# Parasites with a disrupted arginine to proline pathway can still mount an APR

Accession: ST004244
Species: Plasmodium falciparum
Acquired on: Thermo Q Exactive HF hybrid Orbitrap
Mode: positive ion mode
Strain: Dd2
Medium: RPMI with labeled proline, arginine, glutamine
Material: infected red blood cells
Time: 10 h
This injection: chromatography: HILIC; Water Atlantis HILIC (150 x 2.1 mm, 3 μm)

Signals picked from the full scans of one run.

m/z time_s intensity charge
100.075 473 2.4e6 -
158.027 473 1.5e6 -
151.116 473 1.2e6 1
216.085 473 9.6e5 1
166.107 473 5.0e5 -
164.128 473 2.7e6 -
141.000 474 5.1e5 -
226.951 474 3.6e6 -
90.977 474 3.3e6 -
164.128 474 3.2e6 1
258.899 474 1.6e6 -
255.097 474 1.3e6 1
102.128 474 6.7e5 -
158.964 475 1.2e6 -
166.107 475 8.5e5 1
118.065 475 4.9e5 1
216.085 475 8.7e5 -
198.185 476 3.5e6 1
100.076 476 2.5e6 -
187.225 476 1.3e6 -
74.096 476 3.3e6 -
158.027 476 1.4e6 -
118.065 476 5.3e5 -
118.086 476 4.0e5 1
130.159 477 6.7e5 -
196.170 477 2.5e6 -
166.107 477 8.4e5 -
144.982 477 7.3e5 -
146.117 477 4.6e5 -
187.225 477 1.2e6 -
142.938 479 6.5e5 -
164.920 479 6.1e5 -
195.088 479 4.1e5 -
210.089 479 5.3e5 -
196.169 479 2.4e6 -
158.027 479 1.4e6 -
210.089 480 4.8e5 1
348.069 480 1.9e6 1
158.027 480 1.4e6 -
187.225 480 9.9e5 -
